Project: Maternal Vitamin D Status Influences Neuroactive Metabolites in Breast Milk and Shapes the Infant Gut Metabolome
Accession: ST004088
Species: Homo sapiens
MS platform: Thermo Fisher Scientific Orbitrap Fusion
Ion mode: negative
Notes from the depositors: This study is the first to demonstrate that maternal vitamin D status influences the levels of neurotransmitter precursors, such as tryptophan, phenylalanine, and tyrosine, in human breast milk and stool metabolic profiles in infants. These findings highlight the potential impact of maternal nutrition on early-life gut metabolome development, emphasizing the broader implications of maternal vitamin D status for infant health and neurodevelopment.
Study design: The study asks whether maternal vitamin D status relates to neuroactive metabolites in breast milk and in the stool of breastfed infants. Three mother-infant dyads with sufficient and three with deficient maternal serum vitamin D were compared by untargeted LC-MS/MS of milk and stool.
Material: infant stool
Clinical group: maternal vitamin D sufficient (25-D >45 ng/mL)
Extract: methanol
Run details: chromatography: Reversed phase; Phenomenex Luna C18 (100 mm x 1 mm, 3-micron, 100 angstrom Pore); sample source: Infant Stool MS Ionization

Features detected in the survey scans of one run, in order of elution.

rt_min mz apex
11.62 129.0556 1.1e5
11.62 338.0912 1.1e5
11.62 349.0124 5.4e4
11.63 348.0045 9.9e4
11.63 236.0564 2.2e4
11.64 394.0101 9.0e4
11.64 271.0701 4.0e4
11.65 552.0949 3.8e4
11.65 351.0128 1.9e4
11.67 117.9285 3.7e4
11.67 121.0294 4.5e4
11.67 198.0772 3.0e4
11.68 144.0665 6.7e4
11.69 129.0557 1.1e5
11.69 117.0192 6.1e4
11.69 117.9285 3.7e4
11.70 121.0294 4.6e4
11.70 200.0388 6.5e4
11.71 279.0986 1.8e4
11.73 244.0285 1.2e5
11.73 200.0388 7.4e4
11.74 121.0294 4.8e4
11.75 144.0666 7.0e4
11.75 117.0192 6.1e4
11.76 145.0507 7.0e4
11.76 202.0716 1.9e4
11.78 146.9385 5.0e4
11.78 281.0891 3.0e4
11.79 112.9855 4.4e4
11.80 459.1377 2.7e4
11.81 131.0349 2.2e4
11.82 357.0758 1.2e5
11.82 202.0852 1.8e4
11.85 144.0666 7.1e4
11.85 288.0660 3.1e4
11.85 358.0792 1.9e4
11.86 247.1088 1.0e5
11.86 117.0192 6.3e4
11.86 115.0400 3.0e4
11.87 129.0557 1.1e5
11.87 112.9855 5.0e4
11.87 121.0294 4.3e4
11.90 279.0847 1.2e5
11.90 145.0506 9.5e4
11.90 117.0192 6.2e4
11.90 220.0615 2.8e4
11.91 146.9386 5.2e4
11.91 115.0400 3.2e4
11.92 381.1599 4.3e4
11.92 446.1754 4.9e4
11.93 184.0615 4.6e4
11.93 337.1515 1.8e4
11.94 121.0294 4.5e4
11.94 236.9265 1.8e4
11.95 117.9286 4.3e4
11.99 112.9855 4.8e4
11.99 297.0839 3.2e4
11.99 214.0721 2.4e4
11.99 143.0713 2.0e4
12.00 117.0192 5.7e4
12.01 121.0294 4.4e4
12.01 261.8510 3.0e4
12.02 225.8973 2.6e4
12.02 301.0927 2.5e4
12.03 239.9030 2.0e4
12.03 202.0713 1.9e4
12.04 117.9286 4.1e4
12.07 129.0557 1.1e5
12.07 117.0193 6.1e4
12.07 326.0186 2.1e4
12.07 517.2516 1.9e4
12.08 121.0294 4.5e4
12.09 325.0262 2.9e4
12.09 479.2333 2.8e4
12.10 117.9286 4.1e4
12.10 274.1127 2.2e4
12.14 613.2809 8.7e4
12.14 202.0716 1.9e4
12.15 115.0400 8.9e4
12.15 572.2907 7.2e4
12.16 378.9053 3.0e4
12.17 117.9285 4.3e4
12.18 326.0999 6.1e4
12.18 216.9805 5.4e4
12.18 232.1190 3.4e4
12.18 614.2841 3.1e4
12.18 185.0431 2.6e4
12.18 257.1007 1.9e4
12.19 300.0305 2.0e4
12.22 202.0714 2.0e4
12.23 229.0717 6.4e4
12.24 485.1864 4.1e4
12.24 299.0771 2.4e4
12.25 207.9311 1.3e5
12.25 144.0666 7.2e4
12.25 289.9731 2.1e4
12.26 121.0294 4.1e4
12.26 202.0843 1.8e4
12.27 112.9855 4.6e4
12.27 117.9286 4.0e4
12.27 344.1823 3.0e4
12.28 207.9312 1.1e5
12.29 144.0666 6.5e4
12.29 293.9502 2.6e4
12.30 315.0721 3.2e4
12.31 163.0401 1.0e5
12.31 121.0294 4.0e4
12.32 297.0661 2.5e4
12.33 241.0718 2.5e4
12.33 325.0068 1.1e5
12.33 112.9855 3.7e4
12.33 143.0349 3.1e4
12.33 157.0506 2.5e4
12.33 241.0653 2.0e4
12.36 117.0192 5.4e4
12.36 112.9855 3.9e4
12.36 181.0467 6.4e4
12.39 249.0381 6.7e4
12.39 134.0373 3.9e4
12.39 321.9784 2.6e4
12.39 202.0842 1.8e4
12.40 157.0506 3.0e4
12.41 280.9755 9.8e4
12.41 598.0776 8.4e4
12.41 385.0902 6.6e4
12.41 119.0502 5.4e4
12.41 339.1227 5.4e4
12.41 121.0294 3.5e4
12.41 293.1005 2.1e4
12.41 428.0204 1.8e4
12.42 323.9775 2.8e4
12.42 181.0581 2.6e4
12.42 463.0333 2.1e4
12.44 117.0557 1.3e5
12.44 183.0570 3.6e4
12.44 282.9758 2.8e4
12.45 151.0401 2.8e4
12.46 117.0192 5.2e4
12.46 310.0931 1.9e4
12.47 442.9005 2.6e4
12.47 117.9286 3.9e4
12.48 117.0192 5.3e4
12.48 293.1143 2.7e4
12.48 391.1369 2.2e4
12.49 207.9311 1.0e5
12.49 144.0666 6.1e4
12.50 112.9855 4.4e4
12.50 117.9286 4.3e4
12.50 121.0294 3.9e4
12.51 186.0560 1.9e4
12.52 341.0809 4.1e4
12.53 117.0192 5.9e4
12.54 121.0294 4.1e4
12.54 300.1352 2.3e4
12.55 117.9286 4.6e4
12.55 194.0492 2.4e4
12.56 320.1348 2.8e4
12.57 159.0856 6.6e4
12.57 116.0716 6.0e4
12.57 369.1776 4.3e4
12.58 112.9855 4.7e4
12.58 271.1301 1.9e4
12.60 349.0098 5.1e4
12.60 414.1880 2.5e4
12.60 278.0703 3.1e4
12.61 129.0557 1.1e5
12.61 116.0716 8.6e4
12.61 117.0192 5.8e4
12.62 117.9286 4.5e4
12.62 303.0045 3.1e4
12.62 202.0716 2.1e4
12.63 280.0826 8.4e4
12.64 144.0666 6.4e4
12.67 202.0711 1.8e4
12.68 144.0666 6.4e4
12.68 307.8558 5.4e4
12.68 142.0509 1.8e4
12.69 431.2219 6.7e4
12.69 145.0506 6.3e4
12.69 117.0192 5.9e4
12.69 112.9855 5.4e4
12.69 236.9295 4.5e4
12.69 198.0772 1.9e4
12.70 117.9286 5.1e4
12.70 225.8973 2.4e4
12.70 309.1190 2.1e4
12.70 315.1561 1.8e4
12.71 216.0877 4.1e4
12.71 202.0715 1.8e4
12.72 121.0294 4.1e4
12.75 248.0599 5.4e4
12.75 117.9286 4.4e4
12.76 339.1656 2.4e4
12.77 350.8579 1.9e4
12.77 144.0666 7.0e4
12.77 138.0560 6.9e4
12.77 131.0349 2.1e4
12.79 182.0459 1.9e4
12.80 138.0560 7.5e4
12.80 117.0192 5.7e4
12.80 485.1875 2.7e4
12.80 230.0492 2.2e4
12.80 129.0557 1.1e5
12.80 358.1980 2.5e4
12.80 629.2758 2.1e4
12.81 261.8510 3.5e4
12.82 613.2810 2.8e4
12.82 313.1339 2.4e4
12.83 211.0612 2.8e4
12.83 363.1194 1.3e5
12.83 218.0683 1.9e4
12.84 101.9409 1.9e4
12.85 206.9727 2.3e4
12.86 112.9855 5.0e4
12.86 137.0244 3.3e4
12.86 611.2653 3.1e4
12.86 237.9303 2.0e4
12.86 421.1363 1.1e5
12.86 375.1307 4.2e4
12.86 309.8562 2.8e4
12.87 117.0192 6.1e4
12.88 144.0666 6.4e4
12.88 121.0294 4.2e4
12.90 117.0556 7.1e4
12.90 145.0506 5.6e4
12.92 340.0539 3.0e4
12.92 285.1456 2.5e4
12.92 117.0192 5.1e4
12.92 117.9286 5.0e4
12.95 137.0244 1.3e5
12.95 144.0666 6.2e4
12.95 175.0612 1.0e5
12.95 339.1227 4.6e4
12.95 117.9286 4.5e4
12.96 399.1882 2.5e4
12.96 383.1919 2.1e4
12.97 137.0244 1.2e5
12.97 325.0721 7.2e4
12.97 353.1449 2.6e4
12.97 372.0867 2.2e4
12.97 327.9520 1.9e4
12.99 144.0666 6.6e4
13.00 117.0192 5.9e4
13.00 117.9286 4.5e4
13.00 162.9824 3.9e4
13.00 121.0294 3.8e4
13.02 399.9909 1.8e4
13.04 490.9939 3.6e4
13.04 256.0762 3.3e4
13.06 129.0557 1.1e5
13.06 145.0506 5.3e4
13.06 239.0561 3.3e4
13.07 188.0928 6.3e4
13.07 341.0669 3.4e4
13.10 159.0663 1.0e5
13.10 144.0666 7.2e4
13.10 131.0713 2.9e4
13.11 117.0192 6.0e4
13.11 121.0294 4.0e4
13.11 202.0706 1.9e4
13.13 117.9286 4.9e4
13.13 181.0506 2.0e4
13.14 514.1766 2.8e4
13.15 233.9308 7.0e4
13.15 112.9855 5.2e4
13.15 427.2183 1.9e4
13.16 145.0506 5.1e4
13.16 117.9286 4.7e4
13.17 220.0615 7.0e4
13.17 236.0928 2.3e4
13.18 190.0510 1.9e4
13.19 117.0192 6.3e4
13.20 397.1712 2.5e4
13.21 241.1194 2.1e4
13.22 144.0666 6.5e4
13.22 117.0556 5.9e4
13.22 112.9855 5.4e4
13.22 239.9030 2.3e4
13.23 117.9286 4.8e4
13.23 202.0716 2.7e4
13.24 202.0853 1.9e4
13.25 342.0770 2.5e4
13.25 192.9288 2.4e4
13.26 117.0556 5.9e4
13.28 117.9286 4.6e4
13.28 321.1453 4.3e4
13.28 467.2380 3.7e4
13.28 209.0455 3.0e4
13.29 471.2444 2.0e4
13.30 466.2346 1.2e5
13.30 144.0666 6.6e4
13.31 211.0976 2.6e4
13.32 614.3540 9.0e4
13.32 276.1452 2.2e4
13.32 236.0598 2.1e4
13.33 121.0294 4.2e4
13.33 441.1976 1.9e4
13.34 144.0666 6.9e4
13.36 165.0193 3.0e4
13.39 145.0506 4.9e4
13.39 112.9855 5.2e4
13.41 206.9727 2.3e4
13.43 241.1194 3.2e4
13.43 215.0925 2.8e4
13.44 282.1459 2.1e4
13.44 257.0602 1.9e4
13.45 605.2977 6.4e4
13.46 144.0666 6.8e4
13.46 174.9561 5.7e4
13.46 523.1698 2.1e4
13.49 129.0557 1.0e5
13.49 522.1665 7.3e4
13.49 331.0357 5.6e4
13.49 188.0928 5.0e4
13.49 332.0438 1.8e4
13.50 112.9855 5.4e4
13.50 239.0489 2.4e4
13.51 121.0294 4.0e4
13.51 359.1245 2.4e4
13.52 117.0556 5.2e4
13.52 145.0506 4.8e4
13.53 117.0192 5.9e4
13.53 271.0395 5.5e4
13.55 559.2227 3.3e4
13.57 145.0506 4.7e4
13.58 352.0278 4.5e4
13.58 144.0666 6.4e4
13.59 204.0699 3.9e4
13.61 117.0192 6.3e4
13.61 121.0294 4.1e4
13.63 145.0506 5.1e4
13.63 203.9366 2.1e4
13.63 307.1761 2.0e4
13.63 321.1314 1.8e4
13.64 182.0822 1.1e5
13.64 277.1557 4.5e4
13.65 367.1506 5.4e4
13.65 303.1349 3.6e4
13.65 310.1295 2.7e4
13.66 628.2805 9.3e4
13.66 259.1452 6.4e4
13.66 221.0455 5.2e4
13.66 466.0679 3.5e4
13.66 204.0699 2.4e4
13.67 444.2060 3.4e4
13.69 217.1081 4.4e4
13.70 207.9311 1.1e5
13.70 425.2179 7.7e4
13.70 442.1903 5.2e4
13.70 533.3597 2.0e4
13.70 117.9286 4.4e4
13.70 258.0073 1.8e4
13.73 303.0045 6.4e4
13.77 503.2797 2.3e4
13.77 212.0928 2.1e4
13.78 230.1034 3.9e4
13.79 625.2794 3.6e4
13.81 611.2846 1.9e4
13.82 129.0557 1.0e5
13.82 121.0294 8.9e4
13.85 468.2463 9.3e4
13.85 202.1082 5.1e4
13.85 144.0454 4.9e4
13.86 188.0353 1.2e5
13.86 613.2808 3.0e4
13.89 122.0327 3.1e4
13.89 117.0192 5.2e4
13.89 208.0615 3.4e4
13.91 173.0819 1.1e5
13.91 145.9307 8.8e4
13.91 263.1501 5.9e4
13.91 172.0404 2.1e4
13.91 448.1400 2.0e4
13.92 328.0617 6.7e4
13.92 199.0588 6.5e4
13.92 285.1320 5.9e4
13.92 271.9995 2.2e4
13.92 261.0293 2.1e4
13.94 129.0558 9.8e4
13.94 319.1157 4.3e4
13.94 117.9286 3.8e4
13.94 130.0875 3.0e4
13.94 230.9962 6.8e4
13.96 145.9307 1.0e5
13.97 422.1753 3.3e4
13.97 203.0924 2.1e4
13.98 427.2335 5.2e4
13.98 392.9210 2.2e4
13.98 202.0715 1.9e4
13.98 145.0506 4.6e4
13.98 131.0748 3.3e4
14.02 131.0745 1.8e4
14.02 461.2041 2.5e4
14.05 202.1081 5.2e4
14.06 117.0192 5.7e4
14.06 145.0506 4.6e4
14.06 117.9286 4.5e4
14.07 207.9311 1.1e5
14.07 112.9855 5.6e4
14.09 145.9307 1.2e5
